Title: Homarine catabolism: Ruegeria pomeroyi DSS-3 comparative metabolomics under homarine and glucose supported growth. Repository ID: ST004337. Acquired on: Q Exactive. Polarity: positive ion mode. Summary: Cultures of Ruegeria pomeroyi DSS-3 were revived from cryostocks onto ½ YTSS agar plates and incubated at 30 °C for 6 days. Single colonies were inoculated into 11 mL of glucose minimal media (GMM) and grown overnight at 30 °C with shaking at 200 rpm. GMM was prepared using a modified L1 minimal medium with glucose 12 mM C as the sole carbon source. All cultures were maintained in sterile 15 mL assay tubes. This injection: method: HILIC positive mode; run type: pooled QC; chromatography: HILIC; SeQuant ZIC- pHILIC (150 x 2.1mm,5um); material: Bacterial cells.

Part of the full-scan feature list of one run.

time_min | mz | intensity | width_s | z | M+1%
7.62 | 161.096 | 3.9e4 | 95 | - | -
7.62 | 140.034 | 3.0e4 | 11 | - | -
7.62 | 198.127 | 2.4e4 | 10 | - | -
7.62 | 113.046 | 2.4e4 | 34 | - | -
7.63 | 137.107 | 2.0e4 | 4 | - | -
7.63 | 133.063 | 1.8e4 | 4 | - | -
7.63 | 166.050 | 4.1e4 | 29 | - | -
7.63 | 157.170 | 3.8e4 | 56 | - | -
7.63 | 106.075 | 2.1e4 | 19 | - | -
7.64 | 150.964 | 3.0e4 | 12 | - | -
7.64 | 90.916 | 2.1e4 | 12 | - | -
7.64 | 128.107 | 2.0e4 | 6 | - | -
7.64 | 95.024 | 1.2e5 | 88 | - | -
7.65 | 115.948 | 4.4e4 | 12 | - | -
7.65 | 120.102 | 3.5e4 | 4 | - | -
7.65 | 106.948 | 1.9e4 | 10 | - | -
7.65 | 169.257 | 1.7e4 | 4 | - | -
7.65 | 127.073 | 8.4e4 | 10 | - | -
7.65 | 66.034 | 2.3e4 | 6 | - | -
7.65 | 84.058 | 1.8e4 | 3 | - | -
7.65 | 126.104 | 7.9e4 | 2 | - | -
7.65 | 176.139 | 4.5e4 | 24 | - | -
7.65 | 136.994 | 3.5e4 | 8 | - | -
7.65 | 153.074 | 2.5e4 | 52 | - | -
7.65 | 148.039 | 2.2e4 | 4 | - | -
7.65 | 142.086 | 2.1e4 | 4 | - | -
7.65 | 135.010 | 2.0e4 | 7 | - | -
7.66 | 123.081 | 3.3e4 | 17 | - | -
7.66 | 235.080 | 1.9e4 | 8 | - | -
7.66 | 226.994 | 1.8e4 | 2 | - | -
7.66 | 222.112 | 3.7e4 | 14 | - | -
7.66 | 243.206 | 2.2e4 | 12 | - | -
7.66 | 193.095 | 2.0e4 | 4 | - | -
7.67 | 105.045 | 4.2e4 | 101 | - | -
7.67 | 171.138 | 2.6e4 | 8 | - | -
7.67 | 259.147 | 1.9e4 | 2 | - | -
7.67 | 180.380 | 4.5e4 | 6 | - | -
7.67 | 181.646 | 4.2e4 | 6 | - | -
7.67 | 165.924 | 2.1e4 | 10 | - | -
7.67 | 123.117 | 2.4e4 | 4 | - | -
7.67 | 140.871 | 2.4e4 | 15 | - | -
7.67 | 192.175 | 1.8e4 | 2 | - | -
7.68 | 513.746 | 2.2e4 | 8 | - | -
7.68 | 228.232 | 2.0e4 | 4 | - | -
7.68 | 84.045 | 1.8e4 | 3 | - | -
7.68 | 124.126 | 2.5e4 | 6 | - | -
7.69 | 111.081 | 2.2e4 | 14 | - | -
7.69 | 179.126 | 2.1e4 | 3 | - | -
7.69 | 167.154 | 2.4e4 | 14 | - | -
7.69 | 140.053 | 2.4e4 | 8 | - | -
7.69 | 154.044 | 2.2e4 | 21 | - | -
7.69 | 141.963 | 2.2e4 | 2 | - | -
7.69 | 113.108 | 8.6e4 | 17 | - | -
7.69 | 62.073 | 4.5e4 | 3 | - | -
7.69 | 396.394 | 2.4e4 | 10 | - | -
7.69 | 61.048 | 2.1e4 | 13 | - | -
7.69 | 226.993 | 1.9e4 | 1 | - | -
7.70 | 107.061 | 2.4e4 | 15 | - | -
7.70 | 133.076 | 1.9e4 | 3 | - | -
7.70 | 126.104 | 1.1e5 | 3 | - | -
7.70 | 69.045 | 3.0e4 | 5 | - | -
7.70 | 133.062 | 2.2e4 | 3 | - | -
7.70 | 144.065 | 2.1e4 | 3 | - | -
7.70 | 146.081 | 1.8e4 | 11 | - | -
7.71 | 188.071 | 6.2e4 | 21 | - | -
7.71 | 141.000 | 5.9e4 | 113 | - | -
7.71 | 164.136 | 2.1e4 | 11 | - | -
7.71 | 198.112 | 2.0e4 | 4 | - | -
7.71 | 244.263 | 1.8e4 | 4 | - | -
7.71 | 176.092 | 1.8e4 | 2 | - | -
7.71 | 116.107 | 1.8e4 | 62 | - | -
7.71 | 126.104 | 1.2e5 | 2 | - | -
7.71 | 190.050 | 4.2e4 | 53 | - | -
7.71 | 142.080 | 3.2e4 | 5 | - | -
7.71 | 154.134 | 2.5e4 | 28 | - | -
7.71 | 124.173 | 2.4e4 | 3 | - | -
7.71 | 603.745 | 2.2e4 | 4 | - | -
7.71 | 202.180 | 1.9e4 | 1 | - | -
7.71 | 211.169 | 1.9e4 | 6 | - | -
7.72 | 226.989 | 1.8e4 | 2 | - | -
7.72 | 60.058 | 7.8e4 | 20 | - | -
7.72 | 117.114 | 2.6e4 | 20 | - | -
7.72 | 391.960 | 2.2e4 | 15 | - | -
7.72 | 126.053 | 1.7e4 | 8 | - | -
7.73 | 159.092 | 3.3e4 | 16 | - | -
7.73 | 120.102 | 6.5e4 | 14 | - | -
7.74 | 119.083 | 3.1e4 | 24 | - | -
7.74 | 151.096 | 2.2e4 | 27 | - | -
7.74 | 124.460 | 3.2e4 | 3 | - | -
7.74 | 123.742 | 3.1e4 | 5 | - | -
7.74 | 185.128 | 1.9e4 | 6 | - | -
7.75 | 154.086 | 2.2e4 | 31 | - | -
7.75 | 372.151 | 2.0e4 | 14 | - | -
7.76 | 144.102 | 1.1e5 | 19 | 1 | 15
7.76 | 62.073 | 6.5e4 | 6 | - | -
7.77 | 205.097 | 6.1e4 | 21 | - | -
7.77 | 63.081 | 1.9e4 | 4 | - | -
7.77 | 114.987 | 3.6e4 | 15 | - | -
7.77 | 140.146 | 2.0e4 | 7 | - | -
7.77 | 506.793 | 1.9e4 | 11 | - | -
7.77 | 134.096 | 2.1e4 | 7 | - | -
7.78 | 141.066 | 2.4e4 | 9 | - | -
7.78 | 607.741 | 2.1e4 | 16 | - | -
7.78 | 609.322 | 2.0e4 | 4 | - | -
7.78 | 81.045 | 8.7e4 | 1 | - | -
7.78 | 116.985 | 3.3e4 | 20 | - | -
7.79 | 125.107 | 7.5e4 | 15 | - | -
7.79 | 100.040 | 3.7e4 | 45 | - | -
7.79 | 162.110 | 6.0e4 | 16 | - | -
7.79 | 125.109 | 3.9e4 | 11 | - | -
7.80 | 124.460 | 2.7e4 | 3 | - | -
7.80 | 508.791 | 2.2e4 | 10 | - | -
7.81 | 142.080 | 4.4e4 | 2 | - | -
7.81 | 62.073 | 5.7e4 | 5 | - | -
7.82 | 291.070 | 6.7e4 | 16 | - | -
7.82 | 138.049 | 2.9e4 | 13 | - | -
7.82 | 605.743 | 2.7e4 | 15 | - | -
7.82 | 603.745 | 2.3e4 | 2 | - | -
7.82 | 93.041 | 3.7e4 | 96 | - | -
7.83 | 128.071 | 2.3e4 | 89 | - | -
7.83 | 180.044 | 2.1e4 | 6 | - | -
7.83 | 100.112 | 1.3e5 | 23 | - | -
7.83 | 120.091 | 3.6e4 | 9 | - | -
7.83 | 208.116 | 1.1e5 | 21 | - | -
7.83 | 191.089 | 9.4e4 | 22 | - | -
7.83 | 197.039 | 5.3e4 | 33 | - | -
7.83 | 124.028 | 2.1e4 | 2 | - | -
7.84 | 106.053 | 3.4e4 | 1 | - | -
7.84 | 124.126 | 3.2e4 | 3 | - | -
7.84 | 229.199 | 2.9e4 | 17 | - | -
7.84 | 142.080 | 2.9e4 | 1 | - | -
7.84 | 312.888 | 2.3e4 | 5 | - | -
7.84 | 112.062 | 1.7e4 | 10 | - | -
7.84 | 269.088 | 1.1e5 | 16 | 1 | 16
7.84 | 310.890 | 2.3e4 | 18 | - | -
7.85 | 127.073 | 6.9e4 | 81 | - | -
7.85 | 124.460 | 2.1e4 | 4 | - | -
7.85 | 154.123 | 1.8e4 | 6 | - | -
7.86 | 199.037 | 5.4e4 | 33 | - | -
7.86 | 106.053 | 2.6e4 | 6 | - | -
7.88 | 101.071 | 1.2e5 | 1 | - | -
7.88 | 142.080 | 1.0e5 | 1 | - | -
7.88 | 568.296 | 7.1e4 | 1 | - | -
7.88 | 69.045 | 4.1e4 | 3 | - | -
7.88 | 117.066 | 3.2e4 | 1 | - | -
7.88 | 199.127 | 2.6e4 | 2 | - | -
7.88 | 73.077 | 2.6e4 | 2 | - | -
7.88 | 320.170 | 2.5e4 | 1 | - | -
7.88 | 307.043 | 2.0e4 | 16 | - | -
7.88 | 115.087 | 1.8e4 | 4 | - | -
7.89 | 81.045 | 8.0e4 | 9 | - | -
7.90 | 152.057 | 2.7e4 | 14 | - | -
7.90 | 140.146 | 1.8e4 | 3 | - | -
7.93 | 133.072 | 2.7e4 | 11 | - | -
7.96 | 100.112 | 1.0e5 | 37 | - | -
7.97 | 140.146 | 1.8e4 | 3 | - | -
7.98 | 106.053 | 2.4e4 | 3 | - | -
8.01 | 103.087 | 1.4e5 | 1 | - | -
8.01 | 75.056 | 1.1e5 | 176 | - | -
8.01 | 97.076 | 1.1e5 | 1 | - | -
8.01 | 98.072 | 1.1e5 | 1 | - | -
8.01 | 85.077 | 1.1e5 | 1 | - | -
8.01 | 111.092 | 1.0e5 | 1 | - | -
8.01 | 87.056 | 9.0e4 | 1 | - | -
8.01 | 102.067 | 8.6e4 | 1 | - | -
8.01 | 117.066 | 8.5e4 | 1 | - | -
8.01 | 126.103 | 8.4e4 | 1 | - | -
8.01 | 89.071 | 8.4e4 | 1 | - | -
8.01 | 99.056 | 7.4e4 | 1 | - | -
8.01 | 69.045 | 7.1e4 | 2 | - | -
8.01 | 199.127 | 6.9e4 | 1 | - | -
8.01 | 73.077 | 6.6e4 | 2 | - | -
8.01 | 117.102 | 6.5e4 | 1 | - | -
8.01 | 113.071 | 6.2e4 | 1 | - | -
8.01 | 115.087 | 5.9e4 | 2 | - | -
8.01 | 76.076 | 5.7e4 | 1 | - | -
8.01 | 89.035 | 5.7e4 | 69 | - | -
8.01 | 568.296 | 5.7e4 | 1 | - | -
8.01 | 127.087 | 5.0e4 | 1 | - | -
8.01 | 124.087 | 4.4e4 | 32 | - | -
8.01 | 114.066 | 4.3e4 | 1 | - | -
8.01 | 112.087 | 4.2e4 | 13 | - | -
8.01 | 140.082 | 4.1e4 | 1 | - | -
8.01 | 131.081 | 3.7e4 | 3 | - | -
8.01 | 129.102 | 3.3e4 | 1 | - | -
8.01 | 268.104 | 3.3e4 | 1 | - | -
8.01 | 100.051 | 3.2e4 | 1 | - | -
8.01 | 128.082 | 3.0e4 | 2 | - | -
8.01 | 126.066 | 2.9e4 | 1 | - | -
8.01 | 99.092 | 2.6e4 | 1 | - | -
8.01 | 145.097 | 2.3e4 | 2 | - | -
8.01 | 129.066 | 2.2e4 | 26 | - | -
8.01 | 202.180 | 2.1e4 | 1 | - | -
8.01 | 127.050 | 2.0e4 | 4 | - | -
8.01 | 158.081 | 3.7e4 | 38 | - | -
8.01 | 140.146 | 2.1e4 | 2 | - | -
8.04 | 106.053 | 2.3e4 | 2 | - | -
8.05 | 140.146 | 2.4e4 | 3 | - | -
8.08 | 140.146 | 2.8e4 | 2 | - | -
8.08 | 178.072 | 2.3e4 | 13 | - | -
8.09 | 123.100 | 1.1e5 | 14 | - | -
8.10 | 175.108 | 1.2e5 | 30 | 1 | 10
8.10 | 93.138 | 1.1e5 | 16 | - | -
8.11 | 138.136 | 1.2e5 | 14 | - | -
8.11 | 139.050 | 7.7e4 | 5 | - | -
8.11 | 92.131 | 3.4e4 | 15 | - | -
8.12 | 137.130 | 3.2e4 | 13 | - | -
8.14 | 140.146 | 2.6e4 | 2 | - | -
8.15 | 139.050 | 8.9e4 | 2 | - | -
8.17 | 162.076 | 2.3e4 | 59 | - | -
8.17 | 140.146 | 2.2e4 | 1 | - | -
8.20 | 165.924 | 1.9e4 | 22 | - | -
8.22 | 69.045 | 2.0e4 | 9 | - | -
8.22 | 142.869 | 2.1e4 | 30 | - | -
8.23 | 124.897 | 9.2e4 | 32 | - | -
8.24 | 139.050 | 9.4e4 | 6 | - | -
8.26 | 140.871 | 2.1e4 | 20 | - | -
8.26 | 106.075 | 1.9e4 | 28 | - | -
8.27 | 102.055 | 2.3e4 | 21 | - | -
8.27 | 337.983 | 2.2e4 | 20 | - | -
8.28 | 261.121 | 5.0e4 | 23 | - | -
8.28 | 335.985 | 2.2e4 | 20 | - | -
8.29 | 88.076 | 1.3e5 | 171 | - | -
8.29 | 176.092 | 2.2e4 | 31 | - | -
8.29 | 97.992 | 2.5e4 | 46 | - | -
8.30 | 135.084 | 2.3e4 | 15 | - | -
8.30 | 400.887 | 1.8e4 | 24 | - | -
8.31 | 80.132 | 6.7e4 | 4 | - | -
8.31 | 120.066 | 2.0e4 | 28 | - | -
8.32 | 235.080 | 2.4e4 | 31 | - | -
8.35 | 139.018 | 7.8e4 | 75 | - | -
8.35 | 138.091 | 5.4e4 | 9 | - | -
8.35 | 62.061 | 1.2e5 | 18 | - | -
8.35 | 123.100 | 1.1e5 | 14 | - | -
8.39 | 87.092 | 1.3e5 | 1 | - | -
8.39 | 85.133 | 6.0e4 | 1 | - | -
8.39 | 69.045 | 4.3e4 | 2 | - | -
8.39 | 73.077 | 1.9e4 | 1 | - | -
8.39 | 139.050 | 1.1e5 | 25 | 1 | 8
8.40 | 106.053 | 2.6e4 | 30 | - | -
8.41 | 80.132 | 1.1e5 | 6 | - | -
8.43 | 100.076 | 1.0e5 | 30 | - | -
8.44 | 159.076 | 2.9e4 | 16 | - | -
8.44 | 236.073 | 1.7e4 | 28 | - | -
8.44 | 142.080 | 7.4e4 | 1 | - | -
8.44 | 568.296 | 3.1e4 | 1 | - | -
8.44 | 320.170 | 2.3e4 | 1 | - | -
8.47 | 292.035 | 2.6e4 | 17 | - | -
8.47 | 80.132 | 1.2e5 | 3 | - | -
8.47 | 82.945 | 2.8e4 | 30 | - | -
8.49 | 250.051 | 6.4e4 | 31 | - | -
8.49 | 138.091 | 5.9e4 | 10 | - | -
8.49 | 193.094 | 1.8e4 | 23 | - | -
8.50 | 191.999 | 2.3e4 | 8 | - | -
8.50 | 80.948 | 8.0e4 | 32 | - | -
8.51 | 266.075 | 2.7e4 | 11 | - | -
8.52 | 96.922 | 2.4e4 | 26 | - | -
8.54 | 97.076 | 1.1e5 | 1 | - | -
8.54 | 69.045 | 9.7e4 | 2 | - | -
8.54 | 111.092 | 9.2e4 | 1 | - | -
8.54 | 103.087 | 8.4e4 | 1 | - | -
8.54 | 85.077 | 7.7e4 | 1 | - | -
8.54 | 98.072 | 7.3e4 | 2 | - | -
8.54 | 89.071 | 5.6e4 | 1 | - | -
8.54 | 568.296 | 5.5e4 | 2 | - | -
8.54 | 73.077 | 5.3e4 | 1 | - | -
8.54 | 117.102 | 5.1e4 | 1 | - | -
8.54 | 102.067 | 5.1e4 | 1 | - | -
8.54 | 117.066 | 5.0e4 | 1 | - | -
8.54 | 199.127 | 4.5e4 | 2 | - | -
8.54 | 127.087 | 4.4e4 | 1 | - | -
8.54 | 115.087 | 3.9e4 | 1 | - | -
8.54 | 76.076 | 3.4e4 | 2 | - | -
8.54 | 140.082 | 3.2e4 | 1 | - | -
8.54 | 129.102 | 3.1e4 | 2 | - | -
8.54 | 126.066 | 3.0e4 | 2 | - | -
8.54 | 100.051 | 2.5e4 | 2 | - | -
8.54 | 99.092 | 2.4e4 | 2 | - | -
8.54 | 122.071 | 2.2e4 | 3 | - | -
8.54 | 128.082 | 2.0e4 | 1 | - | -
8.55 | 244.093 | 1.3e5 | 15 | 1 | 15
8.62 | 106.053 | 2.5e4 | 6 | - | -
8.64 | 60.058 | 6.6e4 | 8 | - | -
8.65 | 117.114 | 3.2e4 | 27 | - | -
8.65 | 142.080 | 2.5e4 | 7 | - | -
8.65 | 226.107 | 2.4e4 | 27 | - | -
8.65 | 250.988 | 3.7e4 | 29 | - | -
8.66 | 256.165 | 2.4e4 | 30 | - | -
8.66 | 193.133 | 1.9e4 | 25 | - | -
8.66 | 208.133 | 2.2e4 | 14 | - | -
8.67 | 283.126 | 3.8e4 | 20 | - | -
8.67 | 224.128 | 2.5e4 | 12 | - | -
8.67 | 125.130 | 7.7e4 | 21 | - | -
8.68 | 153.090 | 3.7e4 | 27 | - | -
8.68 | 178.039 | 3.5e4 | 11 | - | -
8.69 | 106.053 | 2.7e4 | 9 | - | -
8.70 | 220.133 | 4.2e4 | 76 | - | -
8.70 | 331.082 | 9.6e4 | 8 | - | -
8.70 | 138.091 | 6.3e4 | 33 | - | -
8.70 | 234.185 | 2.3e4 | 11 | - | -
8.70 | 216.107 | 2.1e4 | 10 | - | -
8.71 | 198.112 | 2.2e4 | 19 | - | -
8.71 | 339.345 | 6.8e4 | 40 | - | -
8.72 | 62.061 | 1.0e5 | 55 | - | -
8.72 | 258.117 | 9.9e4 | 11 | - | -
8.72 | 218.062 | 3.2e4 | 10 | - | -
8.72 | 170.100 | 1.9e4 | 24 | - | -
8.72 | 153.060 | 2.8e4 | 9 | - | -
8.72 | 203.102 | 2.4e4 | 21 | - | -
8.72 | 244.118 | 3.9e4 | 34 | - | -
8.72 | 79.125 | 3.2e4 | 17 | - | -
8.72 | 142.080 | 2.5e4 | 4 | - | -
8.73 | 98.985 | 3.1e4 | 38 | - | -
8.73 | 332.086 | 1.8e4 | 5 | - | -
8.73 | 200.112 | 1.1e5 | 11 | - | -
8.74 | 157.058 | 4.4e4 | 12 | - | -
8.74 | 196.080 | 2.6e4 | 14 | - | -
8.74 | 156.038 | 9.5e4 | 11 | - | -
8.74 | 113.033 | 8.1e4 | 11 | - | -
8.74 | 309.101 | 5.7e4 | 8 | - | -
8.74 | 64.016 | 4.0e4 | 21 | - | -
8.74 | 139.058 | 3.1e4 | 11 | - | -
8.75 | 256.263 | 3.7e4 | 32 | - | -
8.75 | 109.101 | 2.0e4 | 41 | - | -
8.75 | 213.107 | 2.7e4 | 8 | - | -
8.75 | 141.054 | 2.1e4 | 7 | - | -
8.76 | 163.075 | 2.7e4 | 8 | - | -
8.76 | 110.060 | 1.8e4 | 7 | - | -
8.77 | 442.180 | 1.9e4 | 10 | - | -
8.78 | 150.027 | 2.7e4 | 65 | - | -
8.78 | 128.143 | 2.4e4 | 2 | - | -
8.78 | 185.076 | 1.3e5 | 11 | - | -
8.78 | 170.065 | 9.5e4 | 12 | - | -
8.78 | 140.011 | 1.8e4 | 2 | - | -
8.79 | 187.044 | 3.0e4 | 11 | - | -
8.80 | 127.140 | 5.2e4 | 18 | - | -
8.80 | 157.097 | 3.9e4 | 13 | - | -
8.80 | 171.049 | 3.2e4 | 12 | - | -
8.81 | 195.088 | 2.3e4 | 30 | - | -
8.81 | 157.061 | 1.8e4 | 9 | - | -
8.81 | 106.053 | 2.5e4 | 2 | - | -
8.81 | 164.136 | 1.8e4 | 3 | - | -
8.82 | 296.132 | 3.6e4 | 14 | - | -
8.84 | 148.097 | 3.6e4 | 25 | - | -
8.84 | 120.081 | 2.2e4 | 14 | - | -
8.85 | 106.053 | 2.4e4 | 2 | - | -
8.87 | 391.960 | 2.2e4 | 14 | - | -
8.88 | 128.143 | 2.0e4 | 4 | - | -
8.88 | 106.053 | 2.3e4 | 1 | - | -
8.90 | 106.053 | 2.6e4 | 1 | - | -
8.90 | 213.094 | 2.1e4 | 4 | - | -
8.92 | 128.143 | 2.8e4 | 4 | - | -
8.94 | 166.072 | 2.1e4 | 9 | - | -
8.95 | 100.076 | 1.1e5 | 237 | - | -
8.95 | 129.102 | 3.5e4 | 12 | - | -
8.95 | 106.053 | 2.5e4 | 4 | - | -
8.98 | 106.053 | 2.3e4 | 2 | - | -
8.99 | 81.045 | 8.5e4 | 204 | - | -
8.99 | 130.086 | 3.2e4 | 24 | - | -
9.02 | 95.024 | 1.0e5 | 53 | - | -
9.02 | 106.053 | 2.2e4 | 2 | - | -
9.04 | 142.080 | 2.0e4 | 2 | - | -
9.07 | 123.085 | 4.2e4 | 11 | - | -
9.07 | 119.069 | 4.1e4 | 124 | - | -
9.09 | 106.053 | 2.4e4 | 2 | - | -
9.09 | 213.094 | 2.0e4 | 6 | - | -
9.12 | 128.143 | 3.7e4 | 22 | - | -
9.14 | 169.093 | 2.0e4 | 16 | - | -
9.15 | 60.058 | 7.9e4 | 15 | - | -
9.15 | 69.045 | 2.5e4 | 8 | - | -
9.17 | 106.053 | 2.8e4 | 15 | - | -
9.17 | 93.022 | 4.8e4 | 18 | - | -
9.19 | 218.102 | 2.1e4 | 17 | - | -
9.19 | 60.058 | 7.8e4 | 2 | - | -
9.20 | 224.128 | 2.6e4 | 9 | - | -
9.22 | 60.058 | 8.9e4 | 5 | - | -
9.22 | 95.019 | 2.2e4 | 18 | - | -
9.23 | 93.022 | 4.2e4 | 3 | - | -
9.23 | 277.139 | 1.8e4 | 8 | - | -
9.25 | 875.568 | 2.1e4 | 5 | - | -
9.25 | 550.562 | 1.8e4 | 4 | - | -
9.25 | 611.054 | 2.4e4 | 4 | - | -
9.27 | 84.045 | 9.0e4 | 13 | - | -
9.28 | 131.162 | 1.2e5 | 29 | - | -
9.28 | 181.999 | 2.0e4 | 23 | - | -
9.28 | 123.100 | 1.3e5 | 168 | - | -
9.28 | 93.022 | 4.6e4 | 4 | - | -
9.28 | 144.102 | 2.4e4 | 12 | - | -
9.29 | 115.050 | 2.4e4 | 15 | - | -
9.30 | 142.080 | 1.9e4 | 3 | - | -
9.30 | 419.551 | 7.1e4 | 26 | - | -
9.31 | 136.076 | 3.7e4 | 13 | - | -
9.32 | 133.061 | 3.6e4 | 22 | - | -
9.32 | 786.163 | 2.7e4 | 10 | - | -
9.33 | 871.078 | 7.8e4 | 24 | - | -
9.33 | 720.018 | 6.6e4 | 57 | - | -
9.33 | 450.047 | 9.5e4 | 39 | - | -
9.33 | 344.041 | 6.4e4 | 40 | - | -
9.33 | 549.064 | 6.0e4 | 27 | - | -
9.33 | 365.550 | 5.7e4 | 8 | - | -
